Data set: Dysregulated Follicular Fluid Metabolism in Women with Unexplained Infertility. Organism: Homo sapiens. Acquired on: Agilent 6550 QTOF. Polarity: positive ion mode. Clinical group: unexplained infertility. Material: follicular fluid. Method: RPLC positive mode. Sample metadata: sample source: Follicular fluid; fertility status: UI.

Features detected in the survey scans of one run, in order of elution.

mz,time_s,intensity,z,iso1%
941.821,930,2.4e3,-,-
554.459,934,2.3e3,-,-
560.409,934,2.2e3,-,-
576.466,934,2.0e3,-,-
668.615,934,1.8e3,-,-
826.706,939,3.6e3,-,-
388.251,939,2.2e3,-,-
127.023,939,2.1e3,-,-
824.691,939,2.1e3,-,-
209.152,939,2.1e3,-,-
297.194,948,6.4e3,-,-
116.106,948,4.6e3,-,-
422.381,948,4.4e3,-,-
462.276,948,2.0e3,-,-
261.130,951,3.6e3,-,-
866.738,951,3.2e3,1,61
620.432,951,2.2e3,-,-
397.181,951,2.1e3,-,-
955.835,951,1.8e3,-,-
532.379,956,2.5e3,-,-
702.522,956,2.2e3,-,-
443.332,956,2.0e3,-,-
438.374,956,1.8e3,-,-
838.706,959,2.3e3,-,-
652.662,959,2.3e3,-,-
678.472,959,2.2e3,-,-
640.655,959,2.2e3,-,-
734.407,959,2.0e3,-,-
956.849,959,2.0e3,-,-
923.875,959,1.9e3,-,-
836.692,964,2.0e3,-,-
507.333,964,1.9e3,-,-
798.738,968,3.2e3,-,-
942.828,968,3.0e3,1,59
701.567,968,2.8e3,-,-
687.555,968,1.8e3,-,-
855.739,968,1.8e3,-,-
328.229,973,5.6e3,-,-
798.675,973,4.9e3,-,-
723.523,973,2.4e3,-,-
864.722,973,2.2e3,-,-
717.532,973,2.1e3,-,-
308.206,973,2.0e3,-,-
486.374,973,2.0e3,-,-
784.721,973,1.8e3,-,-
731.605,973,1.7e3,-,-
239.147,976,4.2e3,-,-
746.572,976,2.7e3,-,-
376.229,976,2.7e3,-,-
163.038,976,1.8e3,-,-
714.584,981,6.7e3,-,-
744.629,981,4.3e3,1,44
634.447,981,2.6e3,-,-
355.282,981,2.3e3,-,-
349.181,981,2.2e3,-,-
468.387,981,2.0e3,-,-
688.511,981,2.0e3,-,-
149.095,984,4.3e3,-,-
700.568,989,5.3e3,-,-
722.519,989,4.4e3,-,-
506.331,989,4.0e3,-,-
510.433,989,3.4e3,-,-
584.468,989,3.3e3,-,-
378.355,989,2.6e3,-,-
476.302,989,2.5e3,-,-
534.364,989,2.5e3,-,-
429.316,989,2.4e3,-,-
632.432,989,2.4e3,-,-
395.360,989,2.3e3,-,-
141.030,989,2.0e3,-,-
706.433,989,1.8e3,-,-
604.401,989,1.7e3,-,-
624.635,993,7.6e3,1,47
452.391,993,7.3e3,-,-
496.417,993,6.4e3,-,-
492.313,993,6.3e3,-,-
364.340,993,6.3e3,-,-
436.395,993,5.4e3,-,-
540.443,993,4.7e3,-,-
468.297,993,4.2e3,-,-
392.371,993,4.0e3,-,-
480.422,993,3.9e3,-,-
716.531,993,3.8e3,-,-
540.534,993,3.6e3,-,-
312.234,993,3.2e3,-,-
512.500,993,3.1e3,-,-
416.282,993,3.1e3,-,-
524.452,993,3.0e3,-,-
313.189,993,2.7e3,-,-
648.462,993,2.2e3,-,-
574.425,993,2.2e3,-,-
547.398,993,2.1e3,-,-
560.410,993,2.0e3,-,-
616.476,993,2.0e3,-,-
179.142,993,1.9e3,-,-
560.455,993,1.8e3,-,-
575.093,998,5.4e3,-,-
114.091,998,4.3e3,-,-
450.355,998,4.3e3,-,-
328.210,998,3.1e3,-,-
